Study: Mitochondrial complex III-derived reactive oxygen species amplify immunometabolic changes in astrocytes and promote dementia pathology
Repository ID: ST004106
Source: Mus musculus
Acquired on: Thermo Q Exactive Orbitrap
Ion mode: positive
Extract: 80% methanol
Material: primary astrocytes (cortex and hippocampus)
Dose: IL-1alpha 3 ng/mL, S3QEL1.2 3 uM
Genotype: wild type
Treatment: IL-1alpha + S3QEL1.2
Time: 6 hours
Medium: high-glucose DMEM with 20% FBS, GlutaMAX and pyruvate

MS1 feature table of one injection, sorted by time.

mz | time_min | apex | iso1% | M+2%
864.572 | 1.74 | 7.5e4 | - | -
880.583 | 1.74 | 7.4e4 | - | -
436.341 | 1.74 | 6.6e4 | - | -
878.569 | 1.74 | 4.6e4 | - | -
856.583 | 1.76 | 4.3e5 | 49 | -
818.603 | 1.76 | 3.0e5 | 56 | -
790.570 | 1.76 | 3.0e5 | 61 | -
279.159 | 1.76 | 2.9e5 | - | -
860.613 | 1.76 | 2.7e5 | 52 | -
662.571 | 1.76 | 2.5e5 | 45 | -
854.567 | 1.76 | 2.1e5 | 61 | -
546.139 | 1.76 | 1.6e5 | - | -
438.378 | 1.76 | 1.1e5 | - | -
823.638 | 1.76 | 1.1e5 | - | -
816.586 | 1.76 | 1.1e5 | 83 | -
89.729 | 1.76 | 9.8e4 | - | -
818.567 | 1.76 | 9.3e4 | 84 | -
546.399 | 1.76 | 8.4e4 | 39 | -
772.618 | 1.76 | 7.3e4 | - | -
83.392 | 1.76 | 4.5e4 | - | -
595.249 | 1.76 | 4.3e4 | - | -
801.617 | 1.76 | 4.3e4 | - | -
614.482 | 1.76 | 4.2e4 | - | -
87.509 | 1.76 | 3.8e4 | - | -
130.789 | 1.76 | 3.6e4 | - | -
776.555 | 1.78 | 4.6e5 | - | -
84.506 | 1.78 | 4.2e5 | - | -
90.065 | 1.78 | 3.7e5 | - | -
744.589 | 1.78 | 3.2e5 | 56 | -
822.598 | 1.78 | 3.1e5 | 62 | -
719.540 | 1.78 | 2.9e5 | - | -
89.953 | 1.78 | 2.8e5 | - | -
773.587 | 1.78 | 2.6e5 | - | -
89.840 | 1.78 | 2.5e5 | - | -
778.536 | 1.78 | 2.4e5 | 60 | -
824.613 | 1.78 | 2.0e5 | 37 | -
89.617 | 1.78 | 1.9e5 | - | -
87.399 | 1.78 | 1.9e5 | - | -
719.575 | 1.78 | 1.4e5 | - | -
862.629 | 1.78 | 1.4e5 | 58 | -
228.196 | 1.78 | 1.3e5 | - | -
89.951 | 1.78 | 1.2e5 | - | -
764.557 | 1.78 | 1.2e5 | - | -
86.727 | 1.78 | 1.0e5 | - | -
226.180 | 1.78 | 9.4e4 | - | -
886.628 | 1.78 | 9.2e4 | - | -
92.732 | 1.78 | 8.7e4 | - | -
84.731 | 1.78 | 8.1e4 | - | -
89.616 | 1.78 | 7.6e4 | - | -
526.431 | 1.78 | 7.4e4 | - | -
92.956 | 1.78 | 7.4e4 | - | -
160.517 | 1.78 | 4.5e4 | - | -
90.289 | 1.78 | 3.6e4 | - | -
778.572 | 1.80 | 4.6e5 | 48 | -
728.521 | 1.80 | 3.4e5 | 49 | -
86.949 | 1.80 | 2.4e5 | - | -
820.583 | 1.80 | 2.3e5 | - | -
81.505 | 1.80 | 2.0e5 | - | -
90.177 | 1.80 | 1.9e5 | - | -
884.613 | 1.80 | 1.5e5 | 61 | -
702.539 | 1.80 | 1.2e5 | - | -
738.541 | 1.80 | 1.1e5 | - | -
625.518 | 1.80 | 1.1e5 | - | -
87.061 | 1.80 | 1.1e5 | - | -
464.373 | 1.80 | 1.1e5 | - | -
728.556 | 1.80 | 1.0e5 | - | -
399.250 | 1.80 | 9.8e4 | - | -
81.728 | 1.80 | 9.2e4 | - | -
81.504 | 1.80 | 7.9e4 | - | -
502.373 | 1.80 | 6.9e4 | - | -
512.415 | 1.80 | 6.6e4 | - | -
90.175 | 1.80 | 6.3e4 | - | -
85.393 | 1.80 | 5.7e4 | - | -
87.286 | 1.80 | 4.3e4 | - | -
414.269 | 1.80 | 4.1e4 | - | -
92.843 | 1.80 | 4.0e4 | - | -
81.393 | 1.82 | 4.8e5 | - | -
746.604 | 1.82 | 4.2e5 | 52 | -
820.618 | 1.82 | 2.9e5 | 61 | -
87.062 | 1.82 | 2.7e5 | - | -
526.153 | 1.82 | 2.7e5 | 43 | -
902.574 | 1.82 | 2.6e5 | - | -
837.548 | 1.82 | 2.4e5 | - | -
84.284 | 1.82 | 2.4e5 | - | -
81.617 | 1.82 | 2.3e5 | - | -
84.618 | 1.82 | 2.0e5 | - | -
678.505 | 1.82 | 1.8e5 | 43 | -
81.392 | 1.82 | 1.8e5 | - | -
184.073 | 1.82 | 1.7e5 | - | -
354.336 | 1.82 | 1.7e5 | - | -
814.685 | 1.82 | 1.6e5 | 56 | -
882.598 | 1.82 | 1.6e5 | - | -
738.505 | 1.82 | 1.5e5 | - | -
887.562 | 1.82 | 1.2e5 | - | -
87.175 | 1.82 | 1.1e5 | - | -
628.537 | 1.82 | 1.1e5 | - | -
570.457 | 1.82 | 1.0e5 | - | -
87.510 | 1.82 | 9.9e4 | - | -
702.506 | 1.82 | 9.6e4 | - | -
78.503 | 1.82 | 9.4e4 | - | -
740.556 | 1.82 | 9.2e4 | - | -
156.164 | 1.82 | 9.0e4 | - | -
84.283 | 1.82 | 8.5e4 | - | -
87.397 | 1.82 | 7.8e4 | - | -
156.161 | 1.82 | 5.8e4 | - | -
244.190 | 1.82 | 5.2e4 | - | -
127.011 | 1.82 | 4.8e4 | - | -
864.643 | 1.82 | 4.8e4 | - | -
85.169 | 1.82 | 4.5e4 | - | -
158.185 | 1.82 | 3.6e4 | - | -
812.545 | 1.84 | 3.9e5 | 58 | -
718.573 | 1.84 | 3.7e5 | - | -
859.602 | 1.84 | 2.7e5 | - | -
796.617 | 1.84 | 2.7e5 | 44 | -
777.559 | 1.84 | 2.4e5 | - | -
742.535 | 1.84 | 2.4e5 | 53 | -
716.557 | 1.84 | 2.1e5 | 59 | -
287.221 | 1.84 | 2.1e5 | - | -
125.015 | 1.84 | 1.9e5 | - | -
841.577 | 1.84 | 1.9e5 | 58 | -
716.521 | 1.84 | 1.6e5 | 55 | -
822.634 | 1.84 | 1.5e5 | - | -
692.521 | 1.84 | 1.4e5 | - | -
412.389 | 1.84 | 1.3e5 | - | -
482.405 | 1.84 | 1.1e5 | - | -
470.166 | 1.84 | 9.5e4 | - | -
444.379 | 1.84 | 9.4e4 | - | -
690.505 | 1.84 | 9.3e4 | - | -
567.218 | 1.84 | 8.3e4 | - | -
885.545 | 1.84 | 8.2e4 | - | -
350.326 | 1.84 | 7.9e4 | - | -
81.616 | 1.84 | 7.7e4 | - | -
125.012 | 1.84 | 7.6e4 | - | -
742.570 | 1.84 | 6.4e4 | - | -
473.264 | 1.86 | 3.6e5 | 41 | -
486.345 | 1.86 | 3.2e5 | 36 | -
352.320 | 1.86 | 2.1e5 | 39 | -
336.326 | 1.86 | 1.6e5 | - | -
329.153 | 1.86 | 1.2e5 | - | -
717.589 | 1.86 | 1.0e5 | - | -
358.222 | 1.86 | 9.4e4 | - | -
394.352 | 1.86 | 8.7e4 | - | -
304.248 | 1.86 | 7.5e4 | - | -
788.545 | 1.86 | 7.5e4 | - | -
752.519 | 1.86 | 6.3e4 | - | -
87.622 | 1.86 | 6.1e4 | - | -
784.513 | 1.86 | 4.3e4 | - | -
905.593 | 1.88 | 3.1e5 | 28 | -
442.337 | 1.88 | 1.6e5 | - | -
903.577 | 1.88 | 1.5e5 | - | -
326.305 | 1.88 | 1.5e5 | - | -
601.203 | 1.88 | 1.5e5 | - | -
876.558 | 1.88 | 1.4e5 | 44 | -
445.246 | 1.88 | 1.4e5 | - | -
448.363 | 1.88 | 7.6e4 | - | -
410.374 | 1.88 | 7.5e4 | - | -
199.169 | 1.88 | 6.3e4 | - | -
388.378 | 1.88 | 6.0e4 | - | -
432.237 | 1.90 | 4.5e5 | 30 | -
544.142 | 1.90 | 4.4e5 | 37 | -
813.681 | 1.90 | 3.7e5 | - | -
415.211 | 1.90 | 3.7e5 | 37 | -
729.589 | 1.90 | 3.6e5 | 44 | -
267.122 | 1.90 | 3.2e5 | - | -
840.573 | 1.90 | 3.2e5 | - | -
398.153 | 1.90 | 2.6e5 | 34 | -
387.193 | 1.90 | 2.4e5 | - | -
627.534 | 1.90 | 2.2e5 | - | -
811.666 | 1.90 | 1.9e5 | 51 | -
785.649 | 1.90 | 1.8e5 | 38 | -
762.529 | 1.90 | 1.4e5 | - | -
371.351 | 1.90 | 1.3e5 | - | -
814.555 | 1.90 | 1.0e5 | - | -
759.634 | 1.90 | 1.0e5 | - | -
500.379 | 1.90 | 7.9e4 | - | -
78.503 | 1.90 | 7.7e4 | - | -
84.731 | 1.90 | 7.1e4 | - | -
720.585 | 1.90 | 6.6e4 | - | -
368.316 | 1.90 | 5.5e4 | - | -
788.669 | 1.90 | 5.1e4 | - | -
397.258 | 1.92 | 4.7e5 | - | -
356.261 | 1.92 | 3.0e5 | 26 | -
566.302 | 1.92 | 2.2e5 | - | -
675.542 | 1.92 | 2.1e5 | - | -
757.620 | 1.92 | 1.2e5 | - | -
78.174 | 1.92 | 1.2e5 | - | -
323.185 | 1.92 | 1.1e5 | - | -
440.281 | 1.92 | 9.0e4 | - | -
404.219 | 1.92 | 8.6e4 | - | -
818.637 | 1.92 | 8.3e4 | - | -
486.305 | 1.92 | 7.0e4 | - | -
78.285 | 1.92 | 6.2e4 | - | -
603.200 | 1.92 | 6.1e4 | - | -
424.362 | 1.92 | 5.3e4 | - | -
285.133 | 1.94 | 3.0e5 | - | -
689.558 | 1.94 | 2.3e5 | 35 | -
230.175 | 1.94 | 1.1e5 | - | -
828.549 | 1.94 | 6.0e4 | - | -
78.172 | 1.94 | 5.0e4 | - | -
486.161 | 1.96 | 4.8e5 | 36 | 34
